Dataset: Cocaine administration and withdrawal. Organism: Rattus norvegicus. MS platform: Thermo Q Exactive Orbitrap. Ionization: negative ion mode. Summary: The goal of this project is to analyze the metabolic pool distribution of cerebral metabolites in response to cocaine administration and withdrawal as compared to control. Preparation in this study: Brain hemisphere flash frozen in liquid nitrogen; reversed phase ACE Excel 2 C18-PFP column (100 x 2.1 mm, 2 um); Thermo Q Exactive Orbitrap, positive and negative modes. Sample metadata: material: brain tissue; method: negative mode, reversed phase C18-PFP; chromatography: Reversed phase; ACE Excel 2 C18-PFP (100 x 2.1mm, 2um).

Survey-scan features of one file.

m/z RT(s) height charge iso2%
386.3 209 1.3e4 1 -
907.7 209 8.1e3 - -
938.5 210 1.1e4 - -
759.1 210 1.0e4 - -
477.3 210 5.7e3 - -
759.5 210 8.3e3 - -
798.8 211 1.0e4 - -
323.2 211 6.6e3 - -
801.8 211 6.0e3 1 -
328.3 211 6.0e3 - -
679.5 211 1.3e4 - -
872.7 212 1.7e4 - -
195.1 212 1.1e4 1 -
957.5 212 6.7e3 - -
239.0 212 6.2e3 - -
849.5 212 2.7e4 - -
965.2 212 1.9e4 - -
375.2 212 1.1e4 1 -
415.3 212 1.1e4 1 -
207.1 212 1.1e4 1 -
708.6 213 2.7e4 1 -
619.8 213 1.5e4 - -
739.0 213 8.0e3 - -
377.2 213 1.0e4 1 -
370.3 213 7.5e3 - -
586.7 213 6.3e3 - -
900.9 213 6.2e3 - -
360.1 213 6.2e3 - -
910.9 214 6.6e3 - -
159.1 214 5.7e3 - -
598.2 215 2.9e4 - -
997.3 215 1.5e4 1 -
375.0 215 1.1e4 - -
929.6 215 5.9e3 - -
639.0 216 3.1e4 - -
748.7 216 8.3e3 - -
974.4 217 6.0e3 - -
527.1 217 2.2e4 1 12
487.4 217 2.1e4 1 -
857.7 217 1.3e4 - -
457.2 217 1.1e4 1 24
473.4 217 8.8e3 - -
909.1 217 7.7e3 1 -
489.5 217 6.9e3 - -
865.3 218 1.6e4 1 15
901.3 218 6.7e3 - -
794.7 218 1.3e4 1 -
806.4 218 6.3e3 - -
816.4 219 1.9e4 - -
777.5 219 1.1e4 - -
899.9 219 1.1e4 - -
805.9 219 1.4e4 - -
828.1 220 1.6e4 1 -
828.9 220 8.4e3 - -
984.7 220 8.5e3 - -
336.2 220 7.7e3 - -
271.1 220 7.5e3 - -
943.2 220 7.0e3 - -
587.5 221 6.7e3 1 -
685.4 221 6.3e3 - -
195.1 221 6.3e3 - -
942.8 221 5.7e3 1 -
903.4 221 1.3e4 1 -
898.6 221 1.2e4 1 22
945.2 221 1.1e4 - -
428.3 221 1.1e4 - -
986.1 221 5.6e3 1 -
728.7 222 1.2e4 - -
197.2 222 1.1e4 - -
944.6 222 1.0e4 - -
830.7 222 6.7e3 1 -
969.2 223 2.1e4 1 -
143.1 223 2.0e4 - -
926.4 223 1.6e4 - -
405.3 223 8.3e3 - -
777.6 223 3.6e4 - -
581.3 223 1.6e4 - -
694.5 223 1.1e4 - -
896.4 223 5.9e3 - -
881.5 224 1.8e4 - -
621.9 224 1.6e4 - -
994.0 224 1.6e4 1 -
853.3 224 1.3e4 - -
777.3 224 1.3e4 - -
358.2 224 1.2e4 1 -
745.2 224 1.1e4 - -
745.8 224 6.0e3 - -
879.2 224 1.0e4 1 -
257.3 225 3.5e4 1 -
882.1 225 1.2e4 - -
905.3 225 7.7e3 - -
283.2 225 1.0e4 - -
755.3 226 2.4e4 1 -
751.5 226 1.8e4 1 -
947.7 226 5.6e3 - -
802.3 227 3.6e4 1 -
241.2 227 1.8e4 1 -
641.6 227 1.6e4 1 8
974.3 227 1.2e4 - -
250.7 227 7.9e3 - -
